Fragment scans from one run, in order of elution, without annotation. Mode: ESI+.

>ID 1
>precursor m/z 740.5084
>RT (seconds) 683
mz         Int.
=====================
740.508    1.00
737.504    0.08
736.836    0.08
721.495    0.12
721.160    0.19
720.827    0.17
621.417    0.06
460.302    0.08
431.283    0.06
117.095    0.09
END

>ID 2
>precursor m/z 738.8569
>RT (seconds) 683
mz         Int.
=====================
736.838    0.15
736.504    0.38
736.171    0.64
735.836    1.00
735.503    0.75
721.163    0.14
720.827    0.15
679.460    0.08
563.380    0.08
431.282    0.08
END

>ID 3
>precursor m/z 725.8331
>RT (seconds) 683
mz         Int.
=====================
725.833    1.00
722.491    0.18
722.162    0.22
707.154    0.17
706.819    0.48
706.486    0.73
706.151    0.67
467.311    0.10
438.291    0.11
409.270    0.13
END

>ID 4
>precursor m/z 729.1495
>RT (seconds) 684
mz         Int.
=====================
726.837    0.12
726.501    0.36
726.167    0.76
725.833    1.00
725.499    0.60
707.490    0.09
707.155    0.24
706.820    0.43
706.486    0.63
706.151    0.58
END

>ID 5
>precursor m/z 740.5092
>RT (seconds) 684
mz         Int.
=====================
740.507    1.00
721.494    0.06
721.164    0.08
720.824    0.07
496.332    0.06
489.323    0.06
467.310    0.06
447.294    0.06
431.282    0.06
117.096    0.07
END

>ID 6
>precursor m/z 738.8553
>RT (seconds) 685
mz         Int.
=====================
736.503    0.39
736.171    0.61
735.837    1.00
735.501    0.64
721.162    0.15
720.822    0.18
460.304    0.15
438.290    0.15
431.281    0.15
175.136    0.14
END

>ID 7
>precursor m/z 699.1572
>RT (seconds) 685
mz         Int.
=====================
679.459    0.78
621.417    0.83
563.377    0.73
505.335    0.96
467.311    0.70
447.294    1.00
438.291    0.73
409.269    0.77
389.253    0.73
117.095    0.86
END

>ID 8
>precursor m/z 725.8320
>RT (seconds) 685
mz         Int.
=====================
725.833    1.00
722.162    0.11
707.154    0.12
706.821    0.24
706.486    0.40
706.151    0.37
496.331    0.09
467.309    0.11
438.290    0.09
409.269    0.09
END

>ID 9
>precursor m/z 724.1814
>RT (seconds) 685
mz         Int.
=====================
722.492    0.07
722.167    0.12
721.829    0.33
721.495    0.60
721.161    1.00
720.827    0.66
706.820    0.08
706.485    0.15
706.153    0.15
438.290    0.06
END

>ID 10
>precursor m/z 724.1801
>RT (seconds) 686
mz         Int.
=====================
722.491    0.08
722.165    0.12
721.831    0.33
721.495    0.67
721.160    1.00
720.826    0.68
706.486    0.17
706.151    0.19
679.459    0.08
467.310    0.09
END

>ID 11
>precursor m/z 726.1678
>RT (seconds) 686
mz         Int.
=====================
726.166    1.00
707.153    0.12
706.820    0.34
706.486    0.55
706.149    0.42
679.458    0.12
525.351    0.12
496.331    0.13
438.288    0.16
409.268    0.14
END

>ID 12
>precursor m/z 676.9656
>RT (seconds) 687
mz         Int.
=====================
676.962    0.29
675.448    0.38
675.206    0.36
674.948    0.85
674.698    1.00
674.447    0.53
525.349    0.28
447.289    0.25
438.290    0.23
117.093    0.24
END

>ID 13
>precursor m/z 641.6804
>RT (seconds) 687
mz         Int.
=====================
641.679    1.00
639.394    0.08
583.397    0.05
554.369    0.06
489.323    0.06
467.807    0.05
467.304    0.06
447.285    0.07
438.290    0.07
409.268    0.08
END

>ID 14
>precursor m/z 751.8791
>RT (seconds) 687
mz         Int.
=====================
726.165    0.79
725.830    1.00
725.499    0.60
511.333    0.52
496.331    0.47
482.313    0.49
467.307    0.53
453.293    0.51
424.274    0.57
117.095    0.75
END

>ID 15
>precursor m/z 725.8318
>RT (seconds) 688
mz         Int.
=====================
725.833    1.00
706.818    0.12
706.486    0.18
706.151    0.19
679.462    0.08
496.331    0.08
467.311    0.09
447.293    0.09
438.290    0.09
409.270    0.09
END

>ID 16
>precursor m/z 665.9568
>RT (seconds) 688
mz         Int.
=====================
665.956    0.40
664.194    0.45
663.945    0.72
663.693    1.00
663.440    0.91
525.352    0.23
496.328    0.21
467.311    0.23
226.954    0.33
117.094    0.26
END

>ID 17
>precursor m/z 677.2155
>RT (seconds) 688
mz         Int.
=====================
677.218    0.47
675.452    0.46
675.202    0.35
674.953    0.60
674.699    1.00
674.442    0.53
673.961    0.35
467.312    0.35
409.265    0.30
117.095    0.40
END

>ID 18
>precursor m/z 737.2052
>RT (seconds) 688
mz         Int.
=====================
735.501    1.00
723.485    0.49
489.324    0.48
467.312    0.56
460.303    0.57
447.293    0.47
438.289    0.50
431.282    0.53
409.268    0.52
402.264    0.54
END

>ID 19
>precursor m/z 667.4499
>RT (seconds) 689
mz         Int.
=====================
667.447    1.00
664.440    0.10
664.203    0.12
663.946    0.16
554.372    0.10
525.354    0.12
496.332    0.10
467.313    0.10
438.290    0.10
409.272    0.12
END

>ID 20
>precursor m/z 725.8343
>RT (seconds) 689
mz         Int.
=====================
725.834    1.00
706.487    0.10
706.152    0.10
679.463    0.08
563.380    0.07
496.333    0.08
467.313    0.09
447.295    0.08
438.291    0.09
409.270    0.08
END

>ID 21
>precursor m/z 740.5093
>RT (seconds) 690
mz         Int.
=====================
740.510    1.00
737.502    0.06
679.459    0.04
489.324    0.05
467.312    0.05
460.305    0.06
447.295    0.05
438.289    0.05
431.284    0.05
402.263    0.04
END

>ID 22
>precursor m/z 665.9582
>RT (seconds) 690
mz         Int.
=====================
665.955    0.46
664.446    0.26
664.190    0.34
663.944    0.66
663.691    1.00
663.440    0.62
475.308    0.26
467.308    0.32
175.136    0.26
117.095    0.32
END

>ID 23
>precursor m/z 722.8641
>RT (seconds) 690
mz         Int.
=====================
721.162    1.00
720.827    0.81
679.460    0.30
621.419    0.22
505.335    0.23
496.332    0.32
467.311    0.31
447.294    0.26
438.290    0.31
409.270    0.26
END

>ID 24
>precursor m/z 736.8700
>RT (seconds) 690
mz         Int.
=====================
489.323    0.98
467.313    0.92
460.304    0.87
438.289    1.00
433.279    0.75
431.281    0.77
409.271    0.88
402.262    0.76
389.253    0.73
117.095    0.86
END

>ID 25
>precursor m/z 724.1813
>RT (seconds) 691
mz         Int.
=====================
721.829    0.36
721.497    0.68
721.161    1.00
720.827    0.73
679.461    0.45
505.336    0.40
467.310    0.45
447.294    0.46
438.290    0.46
409.270    0.35
END

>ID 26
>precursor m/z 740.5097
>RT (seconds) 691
mz         Int.
=====================
740.509    1.00
737.501    0.05
496.330    0.04
489.322    0.04
467.312    0.05
460.302    0.05
438.289    0.05
431.282    0.05
409.269    0.04
117.095    0.05
END

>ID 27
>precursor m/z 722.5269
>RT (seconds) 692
mz         Int.
=====================
720.826    1.00
679.459    0.39
621.419    0.42
505.335    0.43
496.333    0.48
467.311    0.52
447.295    0.50
438.291    0.53
409.270    0.43
380.247    0.36
END

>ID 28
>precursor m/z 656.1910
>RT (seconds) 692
mz         Int.
=====================
656.190    1.00
653.192    0.14
652.937    0.15
652.686    0.21
563.375    0.05
554.374    0.06
482.317    0.05
453.296    0.06
133.090    0.06
117.095    0.07
END

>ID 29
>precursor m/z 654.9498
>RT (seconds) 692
mz         Int.
=====================
653.443    0.25
653.187    0.49
652.939    0.89
652.689    1.00
652.438    0.70
652.114    0.15
651.776    0.17
651.440    0.24
467.311    0.14
424.274    0.15
END

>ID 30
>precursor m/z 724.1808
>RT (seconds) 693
mz         Int.
=====================
721.495    0.74
721.160    1.00
720.828    0.70
679.459    0.67
621.418    0.61
496.332    0.57
467.311    0.63
447.294    0.62
438.290    0.73
409.268    0.59
END

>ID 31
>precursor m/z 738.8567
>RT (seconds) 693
mz         Int.
=====================
679.462    0.78
489.322    0.89
467.311    0.84
460.303    0.87
447.294    0.95
438.288    0.81
431.283    0.78
409.267    0.77
175.136    0.79
117.095    1.00
END

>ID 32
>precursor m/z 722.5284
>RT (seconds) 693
mz         Int.
=====================
720.826    0.96
679.459    0.81
525.352    0.63
505.335    0.78
496.331    0.90
467.310    0.97
447.294    0.83
438.289    1.00
409.269    0.89
389.251    0.63
END

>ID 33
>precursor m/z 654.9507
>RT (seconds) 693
mz         Int.
=====================
653.184    0.44
652.933    0.88
652.689    1.00
652.435    0.89
651.435    0.28
569.376    0.26
511.336    0.29
496.332    0.24
439.283    0.23
409.273    0.23
END

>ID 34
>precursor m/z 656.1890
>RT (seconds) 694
mz         Int.
=====================
656.190    1.00
653.189    0.05
652.938    0.08
652.687    0.09
554.372    0.05
540.360    0.06
533.346    0.05
467.312    0.05
157.125    0.05
117.095    0.05
END

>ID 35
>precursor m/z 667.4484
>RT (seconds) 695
mz         Int.
=====================
667.447    1.00
583.391    0.07
504.329    0.07
496.331    0.08
489.327    0.07
467.311    0.14
447.293    0.07
438.292    0.10
389.253    0.07
226.954    0.08
END

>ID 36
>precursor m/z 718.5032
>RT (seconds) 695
mz         Int.
=====================
679.458    0.83
621.416    0.74
563.378    0.77
505.336    0.99
467.310    0.92
447.295    1.00
438.291    0.86
409.269    0.85
389.251    0.74
117.095    0.65
END

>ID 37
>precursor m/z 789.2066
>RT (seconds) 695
mz         Int.
=====================
789.206    1.00
740.506    0.07
740.172    0.04
533.348    0.04
525.354    0.04
475.310    0.06
467.307    0.04
446.287    0.06
186.126    0.04
175.136    0.04
END

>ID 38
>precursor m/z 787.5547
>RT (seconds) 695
mz         Int.
=====================
785.528    0.31
785.201    0.34
784.864    0.46
784.534    1.00
784.203    0.68
533.348    0.27
504.330    0.29
409.271    0.31
157.126    0.27
117.094    0.35
END

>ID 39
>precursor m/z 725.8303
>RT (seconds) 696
mz         Int.
=====================
725.831    1.00
679.457    0.06
621.416    0.06
525.350    0.06
505.333    0.06
496.330    0.07
467.309    0.08
447.292    0.07
438.289    0.08
409.268    0.07
END

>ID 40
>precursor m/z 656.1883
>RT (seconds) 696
mz         Int.
=====================
656.187    1.00
652.938    0.09
652.690    0.06
621.419    0.05
525.355    0.05
505.321    0.05
496.331    0.05
438.288    0.05
417.263    0.04
409.265    0.06
END

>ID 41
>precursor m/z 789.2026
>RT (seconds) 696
mz         Int.
=====================
789.205    1.00
737.496    0.04
562.368    0.04
533.347    0.04
505.336    0.04
504.325    0.04
475.305    0.04
447.290    0.04
157.126    0.04
117.095    0.04
END

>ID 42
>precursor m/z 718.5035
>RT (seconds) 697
mz         Int.
=====================
679.454    0.78
621.416    0.79
563.375    0.74
505.334    0.78
467.310    0.89
447.292    1.00
438.289    0.95
389.251    0.75
175.136    0.71
117.094    0.80
END

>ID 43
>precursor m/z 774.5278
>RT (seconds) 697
mz         Int.
=====================
774.529    1.00
755.184    0.05
726.163    0.06
725.833    0.12
725.494    0.08
482.316    0.05
453.293    0.05
438.290    0.05
424.273    0.05
117.094    0.06
END

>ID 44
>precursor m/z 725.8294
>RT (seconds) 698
mz         Int.
=====================
725.830    1.00
679.455    0.07
525.350    0.06
505.333    0.05
496.329    0.07
467.309    0.08
447.293    0.06
438.288    0.08
409.266    0.07
389.251    0.05
END

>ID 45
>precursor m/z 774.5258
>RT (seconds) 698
mz         Int.
=====================
774.528    1.00
767.511    0.05
726.163    0.06
725.829    0.10
725.496    0.07
540.354    0.05
467.309    0.05
453.292    0.06
438.286    0.06
117.094    0.05
END

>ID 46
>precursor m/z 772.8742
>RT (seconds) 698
mz         Int.
=====================
770.522    0.34
770.189    0.68
769.857    1.00
769.521    0.80
726.165    0.29
725.831    0.52
725.494    0.40
511.335    0.27
453.294    0.24
117.094    0.26
END

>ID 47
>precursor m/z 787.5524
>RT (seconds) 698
mz         Int.
=====================
785.518    0.94
784.533    1.00
740.508    0.85
475.305    0.90
467.309    0.80
446.286    0.87
409.267    0.84
175.137    0.83
157.127    0.94
117.095    0.92
END

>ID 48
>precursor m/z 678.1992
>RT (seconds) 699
mz         Int.
=====================
678.201    1.00
675.447    0.12
525.852    0.09
525.346    0.10
496.337    0.12
467.307    0.16
438.289    0.09
389.249    0.08
380.246    0.09
117.094    0.09
END

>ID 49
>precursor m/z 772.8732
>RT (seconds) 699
mz         Int.
=====================
770.520    0.44
770.193    0.70
769.856    1.00
769.521    0.78
726.164    0.39
725.828    0.74
725.495    0.55
540.356    0.35
467.309    0.36
117.094    0.42
END

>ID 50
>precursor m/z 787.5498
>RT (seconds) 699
mz         Int.
=====================
785.516    0.78
784.526    0.73
784.204    1.00
737.496    0.67
533.347    0.65
505.331    0.79
496.326    0.64
409.267    0.74
175.135    0.90
117.094    0.79
END

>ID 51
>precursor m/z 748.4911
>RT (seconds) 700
mz         Int.
=====================
746.179    0.10
745.844    0.30
745.511    0.68
745.177    1.00
744.840    0.66
726.831    0.11
726.499    0.30
726.165    0.62
725.829    0.86
725.494    0.80
END

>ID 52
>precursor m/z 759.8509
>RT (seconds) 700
mz         Int.
=====================
759.852    1.00
756.501    0.06
756.187    0.06
740.836    0.11
740.508    0.19
740.171    0.17
467.312    0.06
460.301    0.05
175.136    0.05
117.094    0.06
END

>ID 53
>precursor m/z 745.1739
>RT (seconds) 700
mz         Int.
=====================
745.176    1.00
741.843    0.13
741.507    0.31
741.171    0.13
726.497    0.24
726.164    0.48
725.830    0.81
725.495    0.81
467.307    0.12
409.266    0.11
END

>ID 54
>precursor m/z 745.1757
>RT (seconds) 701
mz         Int.
=====================
745.178    1.00
741.847    0.09
741.511    0.18
726.498    0.14
726.166    0.35
725.832    0.58
725.496    0.55
496.330    0.09
467.309    0.11
409.268    0.10
END

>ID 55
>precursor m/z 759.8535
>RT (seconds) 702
mz         Int.
=====================
759.852    1.00
740.838    0.08
740.508    0.09
740.172    0.10
467.309    0.06
460.300    0.07
447.293    0.06
438.287    0.07
431.279    0.06
117.094    0.06
END

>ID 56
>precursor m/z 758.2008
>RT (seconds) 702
mz         Int.
=====================
756.502    0.14
755.851    0.39
755.515    0.76
755.181    1.00
754.847    0.72
740.502    0.21
740.170    0.19
489.320    0.14
431.277    0.13
117.094    0.13
END

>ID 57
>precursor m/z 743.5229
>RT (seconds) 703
mz         Int.
=====================
741.510    0.13
741.175    0.35
740.841    0.67
740.507    1.00
740.172    0.68
726.163    0.10
725.832    0.22
725.496    0.19
438.290    0.07
409.268    0.06
END

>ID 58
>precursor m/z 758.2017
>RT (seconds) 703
mz         Int.
=====================
755.852    0.44
755.517    0.78
755.183    1.00
754.848    0.76
740.172    0.22
518.343    0.20
496.331    0.20
489.322    0.20
438.288    0.20
117.095    0.19
END

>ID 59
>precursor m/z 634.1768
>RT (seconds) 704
mz         Int.
=====================
634.176    1.00
632.402    0.04
631.404    0.12
631.174    0.07
630.928    0.08
630.677    0.04
496.327    0.05
409.271    0.04
226.953    0.22
158.967    0.10
END

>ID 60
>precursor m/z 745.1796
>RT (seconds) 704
mz         Int.
=====================
745.181    1.00
737.502    0.08
726.170    0.16
725.835    0.30
725.497    0.25
679.459    0.08
467.310    0.08
447.295    0.08
438.290    0.11
409.268    0.09
END

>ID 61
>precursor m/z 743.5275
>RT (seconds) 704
mz         Int.
=====================
741.511    0.13
741.177    0.35
740.843    0.64
740.508    1.00
740.174    0.69
726.164    0.10
725.833    0.21
725.499    0.19
467.309    0.10
438.292    0.10
END

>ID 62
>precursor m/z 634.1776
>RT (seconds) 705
mz         Int.
=====================
634.174    1.00
632.415    0.06
631.413    0.09
630.922    0.07
630.677    0.06
525.352    0.04
467.313    0.05
432.273    0.04
226.955    0.26
158.969    0.12
END

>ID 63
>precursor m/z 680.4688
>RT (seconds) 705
mz         Int.
=====================
680.463    0.31
678.955    0.26
678.704    0.59
678.451    0.88
678.202    1.00
677.955    0.75
677.407    0.84
446.287    0.16
409.270    0.17
117.094    0.16
END

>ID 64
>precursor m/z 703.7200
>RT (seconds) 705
mz         Int.
=====================
703.722    1.00
700.222    0.09
679.460    0.11
583.393    0.09
525.357    0.10
496.331    0.14
467.308    0.13
447.290    0.09
226.952    0.32
117.095    0.18
END

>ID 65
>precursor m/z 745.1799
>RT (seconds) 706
mz         Int.
=====================
745.181    1.00
726.169    0.09
725.835    0.15
725.499    0.14
525.354    0.06
496.331    0.07
467.310    0.08
447.294    0.07
438.290    0.09
409.269    0.07
END

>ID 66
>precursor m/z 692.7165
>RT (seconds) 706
mz         Int.
=====================
692.714    1.00
689.718    0.07
689.457    0.15
689.205    0.12
583.394    0.07
525.352    0.08
496.335    0.09
467.312    0.08
438.293    0.10
175.135    0.07
END

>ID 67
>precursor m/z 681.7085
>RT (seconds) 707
mz         Int.
=====================
681.708    1.00
679.444    0.06
678.949    0.07
678.699    0.13
678.453    0.17
678.209    0.18
667.444    0.06
554.370    0.06
533.355    0.06
409.269    0.06
END

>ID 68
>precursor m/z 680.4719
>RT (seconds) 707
mz         Int.
=====================
680.467    0.40
678.706    0.62
678.455    0.82
678.203    1.00
677.949    0.52
677.413    0.83
563.374    0.19
525.355    0.23
496.331    0.23
175.136    0.21
END

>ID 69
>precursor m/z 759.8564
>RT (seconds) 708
mz         Int.
=====================
759.857    1.00
723.488    0.04
518.345    0.05
496.331    0.04
489.324    0.05
467.310    0.04
460.305    0.05
438.292    0.04
431.281    0.06
117.095    0.04
END

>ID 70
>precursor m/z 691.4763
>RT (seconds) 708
mz         Int.
=====================
689.455    1.00
689.212    0.82
688.957    0.48
670.955    0.34
554.370    0.53
525.351    0.48
467.309    0.38
438.284    0.32
409.272    0.34
117.095    0.36
END

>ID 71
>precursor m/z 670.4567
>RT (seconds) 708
mz         Int.
=====================
670.451    1.00
668.203    0.06
667.941    0.06
667.696    0.25
667.449    0.51
667.197    0.44
666.949    0.34
468.305    0.05
446.294    0.06
157.127    0.05
END

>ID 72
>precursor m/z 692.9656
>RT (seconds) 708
mz         Int.
=====================
692.964    1.00
689.456    0.09
584.378    0.12
583.397    0.13
525.347    0.11
497.326    0.10
489.318    0.10
467.312    0.09
438.293    0.11
409.271    0.12
END

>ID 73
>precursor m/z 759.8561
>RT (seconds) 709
mz         Int.
=====================
759.857    1.00
723.486    0.04
547.364    0.03
518.345    0.04
489.325    0.05
467.311    0.04
460.304    0.05
447.295    0.05
438.289    0.05
431.280    0.05
END

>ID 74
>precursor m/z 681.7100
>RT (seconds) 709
mz         Int.
=====================
681.708    1.00
679.458    0.06
678.963    0.06
678.711    0.06
678.451    0.12
678.204    0.13
525.355    0.06
467.313    0.07
380.244    0.05
117.095    0.09
END

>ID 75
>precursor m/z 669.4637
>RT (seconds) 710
mz         Int.
=====================
667.950    0.21
667.696    0.47
667.447    0.84
667.198    1.00
666.949    0.53
666.710    0.37
666.461    0.57
666.209    0.51
665.960    0.36
226.954    0.30
END

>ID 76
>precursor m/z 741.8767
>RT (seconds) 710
mz         Int.
=====================
740.175    1.00
737.502    0.46
679.462    0.45
525.353    0.43
505.335    0.42
496.332    0.66
467.312    0.69
447.296    0.50
438.290    0.61
409.270    0.54
END

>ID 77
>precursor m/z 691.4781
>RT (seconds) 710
mz         Int.
=====================
689.450    1.00
688.961    0.71
671.455    0.58
671.205    0.49
670.958    0.65
583.393    0.64
554.877    0.40
554.372    0.58
496.330    0.47
117.096    0.71
END

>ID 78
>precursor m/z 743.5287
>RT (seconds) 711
mz         Int.
=====================
740.845    0.58
740.508    1.00
740.178    0.54
737.504    0.50
525.352    0.45
496.333    0.48
467.311    0.57
447.295    0.47
438.290    0.55
409.270    0.52
END

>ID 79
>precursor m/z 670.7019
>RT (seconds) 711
mz         Int.
=====================
670.702    1.00
667.936    0.05
667.702    0.11
667.449    0.17
667.198    0.17
576.391    0.04
505.332    0.04
467.315    0.06
447.292    0.05
117.094    0.05
END

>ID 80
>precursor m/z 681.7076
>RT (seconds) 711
mz         Int.
=====================
681.707    1.00
679.453    0.08
678.704    0.06
678.460    0.08
678.421    0.06
678.210    0.06
583.386    0.05
569.377    0.07
525.347    0.07
117.095    0.07
END

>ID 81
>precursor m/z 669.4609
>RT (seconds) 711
mz         Int.
=====================
667.701    0.45
667.448    0.92
667.199    0.77
667.104    0.20
666.950    1.00
666.706    0.51
666.458    0.86
666.208    0.75
665.959    0.59
226.955    0.36
END

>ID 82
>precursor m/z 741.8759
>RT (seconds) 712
mz         Int.
=====================
740.173    0.79
737.502    0.79
679.461    0.63
525.353    0.74
496.331    0.87
467.311    0.98
447.296    0.74
438.290    1.00
409.269    0.80
389.253    0.62
END

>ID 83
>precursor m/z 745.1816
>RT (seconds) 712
mz         Int.
=====================
745.182    1.00
737.503    0.06
679.461    0.05
525.354    0.06
496.332    0.07
467.312    0.08
447.295    0.06
438.291    0.08
409.270    0.07
380.248    0.05
END

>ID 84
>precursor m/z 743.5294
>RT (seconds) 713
mz         Int.
=====================
740.505    0.92
737.502    0.84
621.420    0.66
525.354    0.64
505.337    0.68
496.333    0.81
467.312    0.95
447.294    0.77
438.290    1.00
409.270    0.71
END

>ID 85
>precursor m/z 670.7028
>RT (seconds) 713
mz         Int.
=====================
670.702    1.00
667.694    0.07
667.446    0.09
667.197    0.17
563.368    0.05
496.327    0.05
489.323    0.05
467.311    0.06
453.296    0.05
438.290    0.04
END

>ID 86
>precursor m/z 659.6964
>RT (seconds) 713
mz         Int.
=====================
659.696    1.00
657.191    0.04
656.951    0.06
656.697    0.17
656.441    0.20
656.191    0.24
554.376    0.04
540.356    0.04
460.309    0.04
117.093    0.04
END

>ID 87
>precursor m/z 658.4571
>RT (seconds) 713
mz         Int.
=====================
656.939    0.19
656.692    0.46
656.444    0.75
656.189    1.00
655.941    0.88
540.358    0.11
525.351    0.12
504.329    0.14
438.290    0.12
380.247    0.13
END

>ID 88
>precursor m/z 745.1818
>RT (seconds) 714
mz         Int.
=====================
745.182    1.00
737.504    0.06
679.461    0.05
525.353    0.06
496.333    0.08
467.311    0.08
447.295    0.06
438.290    0.08
409.270    0.07
380.249    0.05
END

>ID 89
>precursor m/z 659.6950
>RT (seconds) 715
mz         Int.
=====================
659.696    1.00
657.458    0.05
656.942    0.05
656.689    0.10
656.447    0.12
656.191    0.15
540.356    0.04
525.351    0.04
497.330    0.04
438.794    0.04
END

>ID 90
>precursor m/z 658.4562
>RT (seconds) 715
mz         Int.
=====================
656.949    0.19
656.692    0.43
656.442    1.00
656.192    0.85
655.940    0.59
583.392    0.16
482.318    0.13
460.300    0.12
417.267    0.14
389.252    0.12
END

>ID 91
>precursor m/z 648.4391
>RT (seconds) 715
mz         Int.
=====================
648.440    1.00
646.935    0.10
646.428    0.17
646.188    0.06
645.936    0.09
645.688    0.31
645.435    0.50
645.186    0.41
644.935    0.26
525.351    0.07
END

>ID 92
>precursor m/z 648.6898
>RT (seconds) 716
mz         Int.
=====================
648.690    1.00
646.432    0.11
645.942    0.06
645.688    0.18
645.437    0.29
645.183    0.33
644.931    0.06
554.378    0.05
438.292    0.05
402.261    0.05
END

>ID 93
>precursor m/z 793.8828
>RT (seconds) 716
mz         Int.
=====================
793.881    1.00
774.198    0.04
745.520    0.08
745.179    0.12
744.842    0.12
511.338    0.05
496.333    0.05
467.309    0.04
395.258    0.04
117.095    0.06
END

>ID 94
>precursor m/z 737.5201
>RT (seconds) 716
mz         Int.
=====================
679.458    0.67
621.419    0.70
505.336    0.72
496.332    0.65
467.308    0.69
447.295    0.84
438.291    1.00
409.268    0.78
389.253    0.68
117.095    0.84
END

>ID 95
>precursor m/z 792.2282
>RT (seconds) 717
mz         Int.
=====================
789.879    0.43
789.545    0.67
789.207    1.00
788.876    0.80
745.519    0.44
745.185    0.81
744.851    0.54
737.504    0.33
186.129    0.27
175.136    0.31
END

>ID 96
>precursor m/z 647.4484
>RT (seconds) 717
mz         Int.
=====================
645.938    0.29
645.688    0.52
645.434    0.76
645.185    1.00
644.935    0.84
525.352    0.15
496.329    0.21
447.287    0.17
438.789    0.17
389.257    0.14
END

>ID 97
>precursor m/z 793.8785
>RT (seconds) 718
mz         Int.
=====================
793.879    1.00
745.856    0.05
745.517    0.10
745.182    0.13
744.844    0.09
540.359    0.05
482.318    0.06
467.313    0.05
453.298    0.05
409.270    0.05
END

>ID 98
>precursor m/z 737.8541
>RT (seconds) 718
mz         Int.
=====================
679.458    0.86
563.374    0.74
525.353    0.92
505.337    0.87
496.332    1.00
467.312    1.00
447.295    0.90
438.291    0.96
409.271    1.00
117.095    0.85
END

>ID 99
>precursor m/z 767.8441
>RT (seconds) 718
mz         Int.
=====================
765.529    0.12
765.199    0.39
764.863    0.60
764.529    1.00
764.191    0.60
746.186    0.12
745.850    0.37
745.517    0.64
745.181    0.96
744.846    0.79
END

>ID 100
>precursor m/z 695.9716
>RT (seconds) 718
mz         Int.
=====================
695.974    0.89
693.468    0.24
693.217    0.50
692.966    0.94
692.716    1.00
692.465    0.45
681.963    0.12
681.709    0.14
409.271    0.10
226.953    0.12
END

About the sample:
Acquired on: impact
Run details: method: LC-MS C18 positive ESI, maXis Impact; run type: pooled QC
